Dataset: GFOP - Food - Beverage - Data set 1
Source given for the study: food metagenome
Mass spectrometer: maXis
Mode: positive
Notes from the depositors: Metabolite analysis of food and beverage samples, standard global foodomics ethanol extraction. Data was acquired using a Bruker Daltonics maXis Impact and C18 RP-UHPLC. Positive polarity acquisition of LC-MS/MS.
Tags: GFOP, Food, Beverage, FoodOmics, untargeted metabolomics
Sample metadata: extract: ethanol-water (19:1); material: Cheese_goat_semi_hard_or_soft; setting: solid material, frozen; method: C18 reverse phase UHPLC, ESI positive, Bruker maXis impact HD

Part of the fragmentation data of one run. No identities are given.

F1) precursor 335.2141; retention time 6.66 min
<data>
  <p Mz="140.0708" height="3"/>
  <p Mz="182.0788" height="7"/>
  <p Mz="196.1079" height="18"/>
  <p Mz="197.1121" height="3"/>
  <p Mz="229.1020" height="1"/>
  <p Mz="247.1213" height="6"/>
  <p Mz="265.1287" height="8"/>
  <p Mz="333.2010" height="1"/>
  <p Mz="335.2153" height="100"/>
</data>

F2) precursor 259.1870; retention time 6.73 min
<data>
  <p Mz="83.0485" height="16"/>
  <p Mz="101.0584" height="100"/>
  <p Mz="102.0611" height="3"/>
  <p Mz="111.0430" height="60"/>
  <p Mz="129.0526" height="68"/>
  <p Mz="130.0630" height="3"/>
  <p Mz="147.0635" height="16"/>
</data>

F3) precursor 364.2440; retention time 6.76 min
<data>
  <p Mz="95.0849" height="3"/>
  <p Mz="119.0477" height="14"/>
  <p Mz="123.0419" height="18"/>
  <p Mz="136.0737" height="100"/>
  <p Mz="137.0770" height="10"/>
  <p Mz="138.0537" height="3"/>
  <p Mz="147.0413" height="9"/>
  <p Mz="165.0523" height="53"/>
  <p Mz="166.0546" height="8"/>
  <p Mz="182.0784" height="28"/>
</data>

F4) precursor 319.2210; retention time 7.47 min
<data>
  <p Mz="239.1281" height="8"/>
  <p Mz="257.1379" height="21"/>
  <p Mz="275.1500" height="100"/>
  <p Mz="276.1530" height="12"/>
  <p Mz="293.1609" height="33"/>
  <p Mz="294.1621" height="4"/>
  <p Mz="319.2227" height="46"/>
</data>

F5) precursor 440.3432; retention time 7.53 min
<data>
  <p Mz="113.0704" height="29"/>
  <p Mz="114.0533" height="8"/>
  <p Mz="115.0843" height="7"/>
  <p Mz="121.0990" height="8"/>
  <p Mz="135.1150" height="9"/>
  <p Mz="159.0745" height="100"/>
  <p Mz="160.0785" height="7"/>
  <p Mz="247.2377" height="9"/>
  <p Mz="265.2501" height="16"/>
  <p Mz="423.3165" height="7"/>
</data>

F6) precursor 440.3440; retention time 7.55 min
<data>
  <p Mz="109.0984" height="9"/>
  <p Mz="113.0695" height="40"/>
  <p Mz="115.0848" height="6"/>
  <p Mz="121.0987" height="10"/>
  <p Mz="135.1181" height="13"/>
  <p Mz="159.0745" height="100"/>
  <p Mz="160.0799" height="10"/>
  <p Mz="265.2483" height="15"/>
  <p Mz="274.1657" height="7"/>
  <p Mz="370.2233" height="11"/>
</data>

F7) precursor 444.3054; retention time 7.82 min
<data>
  <p Mz="95.0850" height="4"/>
  <p Mz="119.0480" height="6"/>
  <p Mz="123.0425" height="11"/>
  <p Mz="136.0740" height="100"/>
  <p Mz="137.0765" height="10"/>
  <p Mz="147.0433" height="11"/>
  <p Mz="165.0526" height="73"/>
  <p Mz="166.0553" height="7"/>
  <p Mz="182.0790" height="52"/>
  <p Mz="183.0822" height="6"/>
</data>

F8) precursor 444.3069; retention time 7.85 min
<data>
  <p Mz="119.0469" height="10"/>
  <p Mz="123.0425" height="21"/>
  <p Mz="136.0741" height="100"/>
  <p Mz="137.0765" height="8"/>
  <p Mz="147.0415" height="15"/>
  <p Mz="165.0529" height="59"/>
  <p Mz="166.0566" height="8"/>
  <p Mz="182.0781" height="24"/>
  <p Mz="183.0841" height="5"/>
  <p Mz="209.0319" height="7"/>
</data>

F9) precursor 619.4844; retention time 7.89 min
<data>
  <p Mz="321.2364" height="100"/>
  <p Mz="322.2404" height="20"/>
  <p Mz="323.2428" height="2"/>
  <p Mz="393.9662" height="3"/>
  <p Mz="415.9681" height="3"/>
  <p Mz="455.9814" height="2"/>
  <p Mz="475.9891" height="3"/>
  <p Mz="477.9846" height="6"/>
  <p Mz="539.9998" height="17"/>
  <p Mz="558.0102" height="6"/>
</data>

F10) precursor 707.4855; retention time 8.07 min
<data>
  <p Mz="706.4709" height="4"/>
  <p Mz="707.4840" height="100"/>
</data>

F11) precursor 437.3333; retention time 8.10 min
<data>
  <p Mz="116.0686" height="100"/>
  <p Mz="117.0704" height="14"/>
  <p Mz="173.0890" height="30"/>
  <p Mz="265.2510" height="12"/>
  <p Mz="294.2732" height="15"/>
</data>

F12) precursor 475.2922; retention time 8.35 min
<data>
  <p Mz="175.0128" height="3"/>
  <p Mz="251.0434" height="63"/>
  <p Mz="252.0477" height="10"/>
  <p Mz="307.1059" height="86"/>
  <p Mz="308.1105" height="26"/>
  <p Mz="363.1678" height="100"/>
  <p Mz="364.1720" height="31"/>
  <p Mz="365.1735" height="6"/>
  <p Mz="419.2308" height="9"/>
</data>

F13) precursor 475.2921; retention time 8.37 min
<data>
  <p Mz="147.1172" height="4"/>
  <p Mz="175.0128" height="3"/>
  <p Mz="251.0441" height="100"/>
  <p Mz="252.0461" height="10"/>
  <p Mz="307.1063" height="100"/>
  <p Mz="308.1081" height="21"/>
  <p Mz="363.1685" height="87"/>
  <p Mz="364.1725" height="18"/>
  <p Mz="419.2302" height="10"/>
  <p Mz="420.2298" height="4"/>
</data>

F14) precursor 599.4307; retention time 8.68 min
<data>
  <p Mz="319.1920" height="16"/>
  <p Mz="320.1956" height="4"/>
  <p Mz="337.2014" height="100"/>
  <p Mz="338.2044" height="14"/>
  <p Mz="341.1981" height="2"/>
  <p Mz="355.2130" height="21"/>
  <p Mz="356.2174" height="4"/>
</data>

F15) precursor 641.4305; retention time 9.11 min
<data>
  <p Mz="639.4023" height="5"/>
  <p Mz="641.4304" height="100"/>
</data>

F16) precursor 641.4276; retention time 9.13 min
<data>
  <p Mz="523.3943" height="5"/>
  <p Mz="641.4285" height="100"/>
</data>

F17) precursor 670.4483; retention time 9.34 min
<data>
  <p Mz="669.4344" height="6"/>
  <p Mz="670.3599" height="5"/>
  <p Mz="670.4516" height="100"/>
</data>

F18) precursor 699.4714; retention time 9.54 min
<data>
  <p Mz="175.1336" height="5"/>
  <p Mz="447.2932" height="5"/>
  <p Mz="699.4715" height="100"/>
</data>

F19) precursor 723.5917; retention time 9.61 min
<data>
  <p Mz="721.4737" height="5"/>
  <p Mz="723.5942" height="100"/>
</data>

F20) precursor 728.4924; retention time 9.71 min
<data>
  <p Mz="157.1028" height="3"/>
  <p Mz="728.4935" height="100"/>
</data>

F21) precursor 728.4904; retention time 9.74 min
<data>
  <p Mz="331.2054" height="4"/>
  <p Mz="447.2901" height="4"/>
  <p Mz="728.4944" height="100"/>
</data>

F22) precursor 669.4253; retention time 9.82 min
<data>
  <p Mz="87.0431" height="7"/>
  <p Mz="646.4270" height="5"/>
  <p Mz="667.4030" height="9"/>
  <p Mz="669.4249" height="100"/>
</data>

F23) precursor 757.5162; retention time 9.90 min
<data>
  <p Mz="184.0720" height="3"/>
  <p Mz="563.3729" height="3"/>
  <p Mz="755.4575" height="6"/>
  <p Mz="757.5139" height="100"/>
</data>

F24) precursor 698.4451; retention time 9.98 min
<data>
  <p Mz="184.0686" height="4"/>
  <p Mz="675.4333" height="5"/>
  <p Mz="675.9373" height="4"/>
  <p Mz="698.4451" height="100"/>
</data>

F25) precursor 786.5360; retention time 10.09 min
<data>
  <p Mz="184.0735" height="9"/>
  <p Mz="389.2501" height="3"/>
  <p Mz="505.3307" height="4"/>
  <p Mz="786.5338" height="100"/>
</data>

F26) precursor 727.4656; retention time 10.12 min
<data>
  <p Mz="87.0443" height="4"/>
  <p Mz="704.4695" height="7"/>
  <p Mz="727.4666" height="100"/>
</data>

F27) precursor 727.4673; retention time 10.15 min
<data>
  <p Mz="87.0441" height="4"/>
  <p Mz="200.1186" height="3"/>
  <p Mz="475.2950" height="3"/>
  <p Mz="704.4579" height="7"/>
  <p Mz="705.4570" height="3"/>
  <p Mz="727.4697" height="100"/>
</data>

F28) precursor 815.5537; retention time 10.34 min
<data>
  <p Mz="175.1340" height="2"/>
  <p Mz="184.0719" height="2"/>
  <p Mz="244.1695" height="2"/>
  <p Mz="389.2465" height="3"/>
  <p Mz="447.2929" height="3"/>
  <p Mz="505.3355" height="4"/>
  <p Mz="563.3694" height="2"/>
  <p Mz="679.4557" height="3"/>
  <p Mz="737.4999" height="2"/>
  <p Mz="815.5548" height="100"/>
</data>

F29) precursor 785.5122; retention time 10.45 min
<data>
  <p Mz="87.0449" height="7"/>
  <p Mz="99.0801" height="2"/>
  <p Mz="184.0727" height="7"/>
  <p Mz="284.8110" height="3"/>
  <p Mz="475.2866" height="5"/>
  <p Mz="649.4110" height="3"/>
  <p Mz="707.4528" height="3"/>
  <p Mz="762.5038" height="4"/>
  <p Mz="763.0038" height="3"/>
  <p Mz="785.5105" height="100"/>
</data>

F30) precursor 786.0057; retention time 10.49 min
<data>
  <p Mz="190.9008" height="6"/>
  <p Mz="475.2980" height="6"/>
  <p Mz="762.5067" height="11"/>
  <p Mz="786.0125" height="100"/>
</data>

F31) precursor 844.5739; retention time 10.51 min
<data>
  <p Mz="117.0913" height="3"/>
  <p Mz="186.1259" height="2"/>
  <p Mz="389.2475" height="3"/>
  <p Mz="447.2926" height="3"/>
  <p Mz="505.3300" height="2"/>
  <p Mz="563.3689" height="3"/>
  <p Mz="679.4571" height="3"/>
  <p Mz="737.4991" height="2"/>
  <p Mz="795.5292" height="3"/>
  <p Mz="844.5770" height="100"/>
</data>

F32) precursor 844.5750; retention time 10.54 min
<data>
  <p Mz="117.0906" height="2"/>
  <p Mz="175.1334" height="2"/>
  <p Mz="331.2198" height="2"/>
  <p Mz="389.2469" height="3"/>
  <p Mz="447.2896" height="4"/>
  <p Mz="505.3349" height="2"/>
  <p Mz="563.3732" height="3"/>
  <p Mz="621.4108" height="3"/>
  <p Mz="679.4623" height="3"/>
  <p Mz="844.5771" height="100"/>
</data>

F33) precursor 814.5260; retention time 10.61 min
<data>
  <p Mz="190.9055" height="2"/>
  <p Mz="200.1212" height="2"/>
  <p Mz="417.2472" height="3"/>
  <p Mz="475.2886" height="2"/>
  <p Mz="533.3275" height="5"/>
  <p Mz="591.3677" height="2"/>
  <p Mz="707.4495" height="2"/>
  <p Mz="791.5306" height="3"/>
  <p Mz="814.5319" height="100"/>
</data>

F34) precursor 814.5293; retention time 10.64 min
<data>
  <p Mz="87.0450" height="3"/>
  <p Mz="190.8994" height="2"/>
  <p Mz="200.1196" height="3"/>
  <p Mz="417.2460" height="3"/>
  <p Mz="475.2734" height="2"/>
  <p Mz="533.3237" height="3"/>
  <p Mz="591.3749" height="3"/>
  <p Mz="649.4100" height="3"/>
  <p Mz="814.5328" height="100"/>
</data>

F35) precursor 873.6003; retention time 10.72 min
<data>
  <p Mz="157.1004" height="3"/>
  <p Mz="233.1720" height="4"/>
  <p Mz="268.8158" height="3"/>
  <p Mz="505.3204" height="3"/>
  <p Mz="563.3759" height="3"/>
  <p Mz="621.4203" height="4"/>
  <p Mz="737.5055" height="3"/>
  <p Mz="873.5967" height="100"/>
</data>

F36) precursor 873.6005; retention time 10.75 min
<data>
  <p Mz="175.1309" height="2"/>
  <p Mz="233.1759" height="2"/>
  <p Mz="447.2922" height="3"/>
  <p Mz="505.3358" height="3"/>
  <p Mz="563.3735" height="4"/>
  <p Mz="621.4186" height="3"/>
  <p Mz="622.4179" height="2"/>
  <p Mz="679.4590" height="4"/>
  <p Mz="737.5007" height="2"/>
  <p Mz="873.5991" height="100"/>
</data>

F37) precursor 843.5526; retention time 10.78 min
<data>
  <p Mz="87.0443" height="3"/>
  <p Mz="200.1182" height="3"/>
  <p Mz="417.2500" height="3"/>
  <p Mz="475.2868" height="4"/>
  <p Mz="533.3279" height="4"/>
  <p Mz="591.3693" height="5"/>
  <p Mz="765.4999" height="2"/>
  <p Mz="841.0613" height="2"/>
  <p Mz="841.5836" height="2"/>
  <p Mz="843.5507" height="100"/>
</data>

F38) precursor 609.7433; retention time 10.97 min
<data>
  <p Mz="609.0657" height="3"/>
  <p Mz="609.4083" height="100"/>
  <p Mz="609.7434" height="93"/>
  <p Mz="610.0773" height="39"/>
</data>

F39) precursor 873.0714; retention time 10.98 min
<data>
  <p Mz="87.0439" height="4"/>
  <p Mz="319.2146" height="4"/>
  <p Mz="417.2390" height="3"/>
  <p Mz="475.2823" height="3"/>
  <p Mz="533.3249" height="4"/>
  <p Mz="707.4503" height="3"/>
  <p Mz="849.5596" height="2"/>
  <p Mz="870.6003" height="3"/>
  <p Mz="873.0754" height="100"/>
</data>

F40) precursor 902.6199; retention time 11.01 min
<data>
  <p Mz="175.1338" height="3"/>
  <p Mz="186.1253" height="3"/>
  <p Mz="233.1749" height="3"/>
  <p Mz="505.3324" height="5"/>
  <p Mz="902.6199" height="100"/>
</data>

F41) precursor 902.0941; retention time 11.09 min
<data>
  <p Mz="200.1239" height="2"/>
  <p Mz="417.2474" height="3"/>
  <p Mz="475.2838" height="4"/>
  <p Mz="649.4150" height="5"/>
  <p Mz="707.4532" height="4"/>
  <p Mz="765.4878" height="4"/>
  <p Mz="823.5448" height="3"/>
  <p Mz="899.1155" height="3"/>
  <p Mz="900.1310" height="2"/>
  <p Mz="902.0969" height="100"/>
</data>

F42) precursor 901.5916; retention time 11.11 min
<data>
  <p Mz="87.0441" height="3"/>
  <p Mz="359.2135" height="2"/>
  <p Mz="417.2479" height="3"/>
  <p Mz="475.2843" height="2"/>
  <p Mz="533.3285" height="2"/>
  <p Mz="649.4069" height="3"/>
  <p Mz="707.4446" height="3"/>
  <p Mz="765.4949" height="2"/>
  <p Mz="823.5355" height="3"/>
  <p Mz="901.5937" height="100"/>
</data>

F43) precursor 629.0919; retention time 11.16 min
<data>
  <p Mz="438.2881" height="3"/>
  <p Mz="447.2928" height="3"/>
  <p Mz="505.3229" height="3"/>
  <p Mz="525.3438" height="5"/>
  <p Mz="629.0920" height="100"/>
</data>

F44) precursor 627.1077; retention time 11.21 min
<data>
  <p Mz="389.2412" height="13"/>
  <p Mz="409.2629" height="12"/>
  <p Mz="467.8087" height="9"/>
  <p Mz="542.0071" height="11"/>
  <p Mz="563.3646" height="9"/>
  <p Mz="621.4150" height="12"/>
  <p Mz="623.0295" height="17"/>
  <p Mz="624.0323" height="100"/>
  <p Mz="624.3719" height="10"/>
  <p Mz="625.0324" height="22"/>
</data>

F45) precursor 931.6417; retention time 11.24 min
<data>
  <p Mz="157.0990" height="3"/>
  <p Mz="475.2851" height="3"/>
  <p Mz="505.3316" height="3"/>
  <p Mz="533.3235" height="4"/>
  <p Mz="649.4260" height="3"/>
  <p Mz="679.4448" height="3"/>
  <p Mz="708.4588" height="3"/>
  <p Mz="737.5043" height="3"/>
  <p Mz="928.6435" height="3"/>
  <p Mz="931.6375" height="100"/>
</data>

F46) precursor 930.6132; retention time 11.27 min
<data>
  <p Mz="157.1093" height="2"/>
  <p Mz="533.3279" height="3"/>
  <p Mz="591.3693" height="3"/>
  <p Mz="649.4066" height="3"/>
  <p Mz="707.4547" height="3"/>
  <p Mz="765.4891" height="2"/>
  <p Mz="853.5839" height="2"/>
  <p Mz="907.6208" height="2"/>
  <p Mz="928.6428" height="3"/>
  <p Mz="930.6128" height="100"/>
</data>

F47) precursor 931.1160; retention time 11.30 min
<data>
  <p Mz="157.1176" height="2"/>
  <p Mz="475.2838" height="3"/>
  <p Mz="591.3744" height="3"/>
  <p Mz="649.4198" height="2"/>
  <p Mz="707.4501" height="3"/>
  <p Mz="765.5075" height="2"/>
  <p Mz="928.1295" height="2"/>
  <p Mz="928.6427" height="4"/>
  <p Mz="929.1414" height="2"/>
  <p Mz="931.1162" height="100"/>
</data>

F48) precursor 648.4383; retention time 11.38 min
<data>
  <p Mz="647.4271" height="16"/>
  <p Mz="647.7595" height="11"/>
  <p Mz="648.1052" height="71"/>
  <p Mz="648.3304" height="3"/>
  <p Mz="648.4392" height="100"/>
  <p Mz="648.7746" height="58"/>
</data>

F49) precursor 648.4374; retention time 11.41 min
<data>
  <p Mz="117.0906" height="2"/>
  <p Mz="175.1314" height="3"/>
  <p Mz="380.2448" height="3"/>
  <p Mz="389.2597" height="2"/>
  <p Mz="409.2620" height="2"/>
  <p Mz="496.3318" height="2"/>
  <p Mz="505.3301" height="3"/>
  <p Mz="621.4240" height="2"/>
  <p Mz="648.4383" height="100"/>
</data>

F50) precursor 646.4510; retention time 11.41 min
<data>
  <p Mz="313.2021" height="52"/>
  <p Mz="389.2318" height="58"/>
  <p Mz="389.2593" height="92"/>
  <p Mz="409.2600" height="100"/>
  <p Mz="467.3186" height="56"/>
  <p Mz="621.4380" height="78"/>
</data>

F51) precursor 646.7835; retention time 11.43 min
<data>
  <p Mz="117.0913" height="51"/>
  <p Mz="135.0017" height="63"/>
  <p Mz="380.2396" height="59"/>
  <p Mz="389.2513" height="55"/>
  <p Mz="438.2969" height="100"/>
  <p Mz="438.7856" height="52"/>
  <p Mz="447.2903" height="65"/>
  <p Mz="621.4244" height="78"/>
  <p Mz="632.0879" height="60"/>
</data>

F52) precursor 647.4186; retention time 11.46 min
<data>
  <p Mz="380.2461" height="6"/>
  <p Mz="409.2588" height="5"/>
  <p Mz="409.7733" height="6"/>
  <p Mz="438.2889" height="6"/>
  <p Mz="447.2917" height="9"/>
  <p Mz="505.3278" height="5"/>
  <p Mz="554.8653" height="5"/>
  <p Mz="621.4093" height="8"/>
  <p Mz="632.0762" height="5"/>
  <p Mz="647.4202" height="100"/>
</data>

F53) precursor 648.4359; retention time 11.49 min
<data>
  <p Mz="115.9622" height="1"/>
  <p Mz="389.2465" height="2"/>
  <p Mz="438.2872" height="3"/>
  <p Mz="447.2932" height="3"/>
  <p Mz="467.3076" height="1"/>
  <p Mz="487.3276" height="1"/>
  <p Mz="632.0898" height="3"/>
  <p Mz="632.4120" height="2"/>
  <p Mz="632.7550" height="2"/>
  <p Mz="648.4360" height="100"/>
</data>

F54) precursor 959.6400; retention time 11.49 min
<data>
  <p Mz="87.0459" height="4"/>
  <p Mz="200.1181" height="2"/>
  <p Mz="203.1310" height="3"/>
  <p Mz="591.3698" height="5"/>
  <p Mz="649.3966" height="3"/>
  <p Mz="707.4450" height="3"/>
  <p Mz="881.5567" height="3"/>
  <p Mz="959.6356" height="100"/>
</data>

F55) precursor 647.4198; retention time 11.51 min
<data>
  <p Mz="176.0639" height="9"/>
  <p Mz="351.2284" height="6"/>
  <p Mz="438.2926" height="7"/>
  <p Mz="447.2884" height="8"/>
  <p Mz="525.3544" height="6"/>
  <p Mz="632.0842" height="13"/>
  <p Mz="632.4155" height="8"/>
  <p Mz="632.7493" height="6"/>
  <p Mz="633.0901" height="8"/>
  <p Mz="647.4203" height="100"/>
</data>

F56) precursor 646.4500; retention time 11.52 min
<data>
  <p Mz="135.0027" height="52"/>
  <p Mz="176.0651" height="49"/>
  <p Mz="389.2476" height="48"/>
  <p Mz="394.2363" height="51"/>
  <p Mz="409.2759" height="43"/>
  <p Mz="438.2802" height="51"/>
  <p Mz="467.3050" height="55"/>
  <p Mz="632.4244" height="100"/>
  <p Mz="632.7454" height="80"/>
</data>

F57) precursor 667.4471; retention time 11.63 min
<data>
  <p Mz="452.2933" height="4"/>
  <p Mz="649.4061" height="4"/>
  <p Mz="651.4365" height="5"/>
  <p Mz="667.4463" height="100"/>
</data>

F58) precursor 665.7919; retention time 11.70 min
<data>
  <p Mz="134.9966" height="46"/>
  <p Mz="389.2469" height="83"/>
  <p Mz="417.2446" height="70"/>
  <p Mz="429.2755" height="43"/>
  <p Mz="438.2923" height="88"/>
  <p Mz="447.2871" height="68"/>
  <p Mz="510.8162" height="47"/>
  <p Mz="525.3575" height="46"/>
  <p Mz="651.4295" height="93"/>
  <p Mz="651.7753" height="100"/>
</data>

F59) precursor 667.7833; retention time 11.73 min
<data>
  <p Mz="423.2548" height="2"/>
  <p Mz="438.2931" height="2"/>
  <p Mz="452.7841" height="2"/>
  <p Mz="467.3119" height="2"/>
  <p Mz="475.2928" height="2"/>
  <p Mz="510.3248" height="2"/>
  <p Mz="621.4026" height="2"/>
  <p Mz="651.4268" height="4"/>
  <p Mz="651.7684" height="3"/>
  <p Mz="667.7819" height="100"/>
</data>

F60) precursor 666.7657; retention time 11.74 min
<data>
  <p Mz="176.0650" height="4"/>
  <p Mz="389.2583" height="4"/>
  <p Mz="447.2887" height="4"/>
  <p Mz="496.3217" height="4"/>
  <p Mz="496.8282" height="4"/>
  <p Mz="621.4106" height="4"/>
  <p Mz="651.4368" height="4"/>
  <p Mz="651.7727" height="6"/>
  <p Mz="652.4319" height="6"/>
  <p Mz="666.7662" height="100"/>
</data>
